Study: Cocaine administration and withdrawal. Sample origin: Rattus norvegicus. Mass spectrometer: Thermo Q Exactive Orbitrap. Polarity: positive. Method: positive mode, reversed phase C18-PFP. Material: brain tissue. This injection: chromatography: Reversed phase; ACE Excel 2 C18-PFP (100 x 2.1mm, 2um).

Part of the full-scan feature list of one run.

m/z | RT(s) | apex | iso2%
438.1 | 165 | 1.9e5 | -
656.0 | 166 | 5.4e5 | -
502.9 | 166 | 3.3e5 | -
245.1 | 166 | 2.8e5 | 8
539.1 | 166 | 7.1e5 | 6
495.7 | 166 | 3.1e5 | -
739.6 | 167 | 2.3e5 | -
323.1 | 167 | 1.7e5 | -
986.2 | 168 | 3.0e5 | -
740.0 | 168 | 9.2e5 | -
592.2 | 168 | 7.1e5 | -
985.9 | 168 | 1.7e5 | 26
388.2 | 168 | 4.9e5 | -
970.9 | 169 | 2.4e5 | -
655.0 | 169 | 2.4e5 | -
970.1 | 169 | 5.8e5 | -
808.7 | 169 | 3.7e5 | -
492.1 | 169 | 3.7e5 | -
652.2 | 169 | 2.0e5 | -
727.2 | 169 | 1.6e5 | -
655.7 | 170 | 2.5e5 | -
166.1 | 170 | 2.0e5 | -
679.7 | 170 | 3.5e5 | -
698.3 | 170 | 2.4e5 | -
648.0 | 170 | 1.7e5 | -
510.0 | 170 | 6.5e5 | -
679.4 | 170 | 3.9e5 | -
377.3 | 171 | 4.8e6 | 3
752.6 | 171 | 4.9e5 | -
860.5 | 172 | 2.0e5 | -
846.1 | 172 | 1.8e5 | -
508.1 | 172 | 1.8e5 | -
445.2 | 172 | 1.7e5 | 19
594.3 | 172 | 1.7e5 | -
651.4 | 173 | 2.0e5 | -
789.7 | 173 | 8.6e5 | -
474.1 | 173 | 4.2e5 | -
570.7 | 173 | 2.7e5 | -
592.5 | 173 | 1.8e6 | -
506.5 | 173 | 8.0e5 | -
674.7 | 173 | 4.8e5 | -
973.0 | 174 | 9.2e5 | -
793.2 | 174 | 8.3e5 | -
634.8 | 174 | 6.5e5 | -
667.1 | 174 | 2.3e5 | -
669.6 | 174 | 2.2e5 | -
811.1 | 174 | 4.6e5 | -
624.4 | 175 | 2.5e5 | -
546.0 | 175 | 7.9e5 | -
375.2 | 175 | 2.3e5 | -
900.3 | 175 | 1.6e5 | -
654.4 | 175 | 1.6e5 | -
244.0 | 175 | 8.6e6 | -
246.0 | 175 | 8.1e6 | 1
818.6 | 175 | 3.1e6 | -
655.0 | 175 | 1.9e6 | -
817.8 | 175 | 3.3e5 | -
488.7 | 175 | 2.3e5 | -
900.7 | 176 | 3.0e5 | 11
865.6 | 176 | 1.9e5 | -
855.5 | 176 | 4.5e5 | -
675.8 | 176 | 3.6e5 | -
196.0 | 176 | 2.5e5 | -
540.7 | 176 | 2.1e5 | -
197.1 | 176 | 1.7e5 | -
642.1 | 176 | 6.3e5 | 5
513.8 | 176 | 3.1e5 | -
972.7 | 176 | 2.3e5 | -
567.1 | 176 | 2.2e5 | -
877.6 | 177 | 2.0e6 | -
702.4 | 177 | 2.0e6 | -
432.3 | 177 | 5.1e5 | -
752.6 | 177 | 1.8e5 | -
585.6 | 177 | 4.3e5 | -
702.0 | 178 | 5.7e5 | -
599.6 | 178 | 4.3e6 | -
479.8 | 178 | 9.0e5 | -
638.3 | 178 | 4.4e5 | -
612.5 | 178 | 1.9e5 | -
799.1 | 178 | 2.3e6 | -
598.9 | 178 | 3.9e5 | -
816.8 | 178 | 1.8e5 | -
638.6 | 179 | 7.2e5 | -
850.9 | 179 | 4.1e5 | 17
511.1 | 179 | 2.9e5 | -
909.6 | 179 | 2.1e5 | -
682.9 | 180 | 8.8e5 | -
910.0 | 180 | 4.5e5 | -
709.1 | 180 | 4.1e5 | -
546.5 | 180 | 3.9e5 | 5
708.7 | 180 | 2.9e5 | -
531.9 | 180 | 2.5e5 | -
682.4 | 180 | 4.0e5 | -
596.1 | 181 | 3.8e6 | -
477.1 | 181 | 7.1e5 | -
729.2 | 181 | 3.1e5 | -
794.3 | 181 | 2.1e6 | -
595.5 | 181 | 8.6e5 | -
237.1 | 181 | 5.7e5 | 7
590.2 | 181 | 4.0e5 | -
214.1 | 181 | 1.9e5 | -
583.5 | 181 | 1.8e5 | -
786.8 | 182 | 6.1e5 | -
743.9 | 182 | 5.1e5 | -
558.2 | 182 | 4.6e5 | -
679.4 | 182 | 7.8e5 | -
603.8 | 182 | 6.0e5 | -
543.7 | 182 | 4.1e5 | -
905.2 | 182 | 3.3e5 | -
743.6 | 182 | 3.2e5 | -
754.4 | 183 | 1.2e6 | -
96.0 | 183 | 2.2e5 | -
770.3 | 183 | 2.8e5 | -
673.5 | 183 | 1.7e5 | -
771.0 | 184 | 2.2e6 | -
767.6 | 184 | 1.2e6 | -
639.8 | 184 | 6.1e5 | -
713.7 | 184 | 2.4e5 | -
548.5 | 184 | 2.3e5 | 22
959.2 | 184 | 6.1e5 | -
617.0 | 184 | 4.3e5 | 10
476.3 | 184 | 4.0e5 | -
736.3 | 185 | 7.0e5 | -
589.1 | 185 | 3.7e5 | -
981.0 | 185 | 3.5e5 | -
742.0 | 185 | 2.3e5 | -
591.8 | 185 | 1.9e5 | -
980.6 | 185 | 1.6e5 | -
761.5 | 186 | 2.2e6 | -
813.6 | 186 | 1.3e6 | 11
609.4 | 186 | 1.1e6 | -
651.0 | 186 | 3.8e5 | -
760.8 | 186 | 2.9e5 | -
139.2 | 187 | 5.8e5 | -
733.0 | 187 | 4.7e5 | -
827.8 | 187 | 3.0e5 | 22
160.1 | 187 | 2.9e5 | -
827.0 | 187 | 1.7e5 | -
234.1 | 187 | 3.3e6 | 2
217.2 | 187 | 2.0e6 | 3
267.1 | 187 | 1.2e6 | 8
376.1 | 187 | 2.9e5 | -
976.4 | 187 | 2.2e5 | -
798.8 | 187 | 2.1e5 | -
239.2 | 187 | 2.1e5 | -
732.7 | 188 | 4.5e5 | -
586.3 | 188 | 3.0e5 | -
823.9 | 188 | 2.4e5 | 23
785.7 | 188 | 2.1e5 | -
726.8 | 188 | 1.7e5 | -
810.5 | 188 | 1.7e5 | -
811.1 | 188 | 1.8e5 | -
758.0 | 188 | 2.5e6 | -
662.8 | 188 | 3.9e5 | -
684.3 | 188 | 2.1e5 | 18
662.3 | 188 | 2.0e5 | -
855.5 | 188 | 1.9e5 | -
606.6 | 189 | 1.2e6 | -
757.2 | 189 | 3.2e5 | -
752.0 | 189 | 2.9e5 | -
716.3 | 190 | 3.7e5 | -
894.8 | 190 | 2.2e5 | -
895.4 | 190 | 2.0e5 | -
720.2 | 191 | 2.6e5 | -
307.4 | 191 | 1.9e5 | -
960.1 | 191 | 1.8e5 | -
520.3 | 191 | 3.8e5 | 9
902.2 | 193 | 6.5e5 | -
722.0 | 193 | 5.9e5 | -
601.7 | 193 | 2.2e5 | 14
785.4 | 193 | 2.0e5 | 18
762.9 | 194 | 2.0e5 | -
719.1 | 194 | 7.2e5 | -
898.6 | 195 | 6.4e5 | -
599.3 | 195 | 3.0e5 | -
892.7 | 195 | 1.7e5 | -
564.3 | 197 | 3.5e5 | -
741.1 | 197 | 2.1e5 | -
151.2 | 199 | 1.5e6 | -
924.6 | 201 | 1.7e5 | -
608.3 | 203 | 2.0e5 | 10
313.2 | 203 | 1.7e5 | 17
760.7 | 203 | 2.0e5 | -
760.1 | 203 | 2.6e5 | -
817.7 | 204 | 1.7e5 | -
470.0 | 205 | 4.8e5 | -
453.4 | 206 | 4.0e5 | 6
697.4 | 206 | 2.3e5 | -
871.3 | 206 | 5.1e5 | -
335.3 | 207 | 2.3e5 | -
199.0 | 208 | 3.0e6 | 3
182.2 | 208 | 2.9e6 | -
204.2 | 208 | 2.6e5 | -
378.8 | 208 | 2.3e5 | -
596.9 | 208 | 1.8e5 | -
597.9 | 208 | 1.6e5 | -
198.0 | 208 | 1.1e7 | -
181.2 | 208 | 9.2e6 | -
180.3 | 208 | 1.6e6 | -
203.1 | 208 | 9.2e5 | -
360.6 | 208 | 5.4e5 | -
377.7 | 208 | 4.8e5 | -
135.2 | 208 | 4.6e5 | -
382.9 | 208 | 3.1e5 | -
361.8 | 208 | 2.9e5 | -
167.2 | 208 | 2.5e5 | -
596.0 | 208 | 2.4e5 | -
594.9 | 208 | 2.2e5 | -
96.1 | 208 | 1.8e5 | -
738.3 | 208 | 1.7e5 | -
884.0 | 208 | 1.7e5 | -
708.5 | 209 | 3.7e5 | 14
151.2 | 209 | 3.4e5 | -
737.7 | 209 | 4.4e5 | -
850.1 | 210 | 8.4e5 | -
357.2 | 212 | 3.3e5 | 14
764.7 | 215 | 3.7e5 | -
379.3 | 215 | 3.2e5 | -
807.2 | 215 | 2.2e5 | -
690.9 | 216 | 2.8e5 | -
852.9 | 216 | 1.6e5 | -
829.0 | 217 | 1.1e6 | -
832.2 | 217 | 2.0e5 | -
861.2 | 218 | 2.2e5 | 9
401.3 | 219 | 4.0e5 | -
280.3 | 221 | 2.7e5 | -
901.7 | 222 | 2.7e5 | -
151.2 | 222 | 1.6e6 | 4
182.0 | 222 | 4.7e5 | -
150.2 | 223 | 6.8e6 | -
299.0 | 223 | 6.4e5 | -
167.0 | 223 | 4.9e5 | -
300.0 | 223 | 3.0e5 | 6
298.2 | 223 | 2.0e5 | -
172.2 | 223 | 1.7e5 | -
149.3 | 223 | 4.2e5 | -
423.4 | 223 | 2.8e5 | -
195.9 | 223 | 2.6e5 | -
378.0 | 224 | 1.7e5 | -
180.1 | 224 | 6.9e5 | -
163.1 | 224 | 2.3e5 | -
901.2 | 226 | 2.8e5 | -
772.5 | 226 | 1.7e5 | -
445.3 | 226 | 3.0e5 | -
171.2 | 228 | 1.9e6 | -
243.1 | 228 | 4.2e5 | -
341.0 | 228 | 1.7e5 | -
467.4 | 229 | 3.4e5 | -
930.2 | 230 | 4.0e5 | -
930.5 | 230 | 2.4e5 | 12
321.2 | 230 | 4.1e5 | 11
455.4 | 230 | 1.6e5 | -
779.7 | 230 | 1.6e5 | -
319.0 | 232 | 7.1e5 | -
301.2 | 232 | 5.6e5 | -
603.9 | 232 | 4.6e5 | 22
603.0 | 232 | 4.6e5 | -
302.2 | 232 | 3.8e5 | -
320.0 | 232 | 3.1e5 | -
318.2 | 232 | 2.9e5 | -
489.3 | 232 | 2.9e5 | -
300.2 | 232 | 1.6e5 | -
511.4 | 234 | 4.2e5 | -
306.2 | 235 | 1.8e5 | -
533.3 | 237 | 2.2e5 | -
555.5 | 239 | 2.6e5 | -
366.3 | 240 | 2.4e6 | 3
768.5 | 242 | 3.1e5 | 8
577.5 | 242 | 2.5e5 | -
599.5 | 243 | 2.1e5 | -
934.7 | 243 | 1.6e5 | -
621.5 | 245 | 1.7e5 | -
139.2 | 246 | 2.0e6 | -
212.1 | 246 | 4.7e5 | -
195.2 | 246 | 2.7e5 | -
435.1 | 247 | 2.2e5 | -
846.3 | 248 | 2.1e5 | -
841.2 | 248 | 1.7e5 | -
975.7 | 248 | 1.7e5 | -
426.4 | 249 | 2.0e5 | -
449.8 | 249 | 2.1e5 | -
464.4 | 251 | 2.1e5 | -
811.5 | 251 | 2.5e5 | -
939.2 | 252 | 2.8e5 | -
933.5 | 252 | 2.4e5 | 16
805.9 | 252 | 1.6e5 | 17
870.4 | 253 | 2.5e5 | 28
865.0 | 253 | 2.0e5 | -
932.7 | 254 | 2.3e5 | -
493.8 | 254 | 1.7e5 | -
864.6 | 254 | 1.7e5 | 21
999.5 | 254 | 3.5e5 | -
508.6 | 255 | 2.5e5 | -
916.9 | 257 | 3.3e5 | -
523.3 | 257 | 2.0e5 | -
978.0 | 257 | 1.3e6 | 14
966.6 | 257 | 6.7e5 | -
972.4 | 257 | 6.2e5 | -
986.4 | 257 | 1.6e5 | -
977.7 | 258 | 9.2e5 | -
971.8 | 258 | 4.1e5 | -
537.9 | 258 | 1.9e5 | -
977.1 | 258 | 2.5e5 | -
552.6 | 259 | 2.7e5 | -
394.3 | 259 | 2.4e5 | 6
567.3 | 260 | 2.8e5 | -
581.9 | 262 | 2.4e5 | -
596.6 | 262 | 2.0e5 | -
454.4 | 262 | 2.0e5 | -
920.4 | 264 | 4.7e5 | -
611.3 | 264 | 2.3e5 | -
914.6 | 264 | 2.2e5 | -
625.9 | 265 | 1.8e5 | -
976.9 | 266 | 2.9e5 | -
982.8 | 266 | 2.8e5 | -
981.9 | 266 | 2.1e5 | -
971.0 | 266 | 1.9e5 | -
982.4 | 266 | 3.4e5 | -
976.6 | 266 | 1.7e5 | -
797.7 | 268 | 1.9e5 | 16
804.0 | 268 | 1.7e5 | -
242.0 | 269 | 2.4e6 | 6
225.2 | 269 | 1.1e6 | -
803.4 | 269 | 2.4e5 | -
809.5 | 269 | 2.2e5 | -
465.4 | 269 | 2.0e5 | -
798.2 | 269 | 3.5e5 | -
256.8 | 269 | 2.2e5 | -
256.0 | 269 | 2.1e5 | -
808.9 | 269 | 1.6e5 | -
227.1 | 270 | 4.4e5 | -
226.1 | 270 | 1.3e6 | -
209.2 | 270 | 3.9e5 | -
199.2 | 270 | 3.8e5 | -
540.0 | 270 | 1.8e5 | -
839.1 | 271 | 2.0e5 | -
322.2 | 271 | 4.2e5 | 4
551.2 | 271 | 2.2e5 | -
562.1 | 272 | 1.7e5 | 30
573.3 | 273 | 1.6e5 | -
584.2 | 273 | 1.8e5 | -
595.2 | 274 | 1.7e5 | -
408.3 | 275 | 2.5e6 | 5
254.2 | 276 | 1.7e5 | -
223.1 | 277 | 2.0e5 | -
550.2 | 279 | 1.8e5 | -
558.8 | 279 | 1.6e5 | -
567.7 | 280 | 1.8e5 | -
96.8 | 280 | 1.2e6 | -
102.2 | 280 | 3.8e5 | -
576.6 | 280 | 2.3e5 | -
116.2 | 280 | 1.8e5 | -
585.5 | 281 | 2.1e5 | -
586.4 | 281 | 1.6e5 | -
594.3 | 281 | 2.0e5 | -
603.1 | 282 | 2.2e5 | -
256.0 | 282 | 8.4e5 | 8
239.2 | 282 | 3.0e5 | -
611.9 | 282 | 2.2e5 | -
620.7 | 283 | 2.0e5 | -
629.5 | 283 | 1.6e5 | -
158.2 | 283 | 8.8e5 | -
542.2 | 284 | 1.7e5 | -
396.0 | 285 | 4.3e5 | 5
557.0 | 285 | 1.8e5 | -
279.1 | 287 | 3.0e5 | -
225.3 | 292 | 6.7e5 | -
186.2 | 293 | 2.4e5 | -
209.2 | 297 | 8.4e5 | -
179.2 | 298 | 8.7e5 | -
468.1 | 299 | 6.0e5 | 6
330.0 | 303 | 4.2e5 | -
217.1 | 303 | 2.6e5 | -
234.0 | 303 | 2.4e5 | -
335.2 | 303 | 2.0e5 | -
306.2 | 304 | 8.0e6 | 3
289.1 | 304 | 1.2e6 | 4
311.3 | 304 | 4.6e5 | -
288.4 | 304 | 2.6e5 | -
334.0 | 304 | 2.2e5 | -
284.1 | 304 | 1.7e5 | -
262.0 | 305 | 6.3e5 | -
245.1 | 305 | 3.3e5 | -
267.2 | 305 | 1.6e5 | -
540.2 | 306 | 3.8e5 | 11
341.9 | 306 | 2.0e5 | -
283.2 | 307 | 1.7e5 | -
246.1 | 307 | 5.3e5 | -
277.9 | 307 | 4.3e5 | -
229.2 | 307 | 3.1e5 | -
260.1 | 308 | 2.7e5 | -
354.2 | 308 | 4.3e5 | 7
359.3 | 308 | 2.3e5 | -
324.4 | 309 | 3.4e6 | 3
323.5 | 309 | 5.8e5 | -
346.3 | 309 | 2.4e5 | -
647.1 | 309 | 2.2e5 | 23
332.0 | 310 | 8.9e5 | -
337.3 | 310 | 3.8e5 | -
612.1 | 310 | 2.0e5 | 16
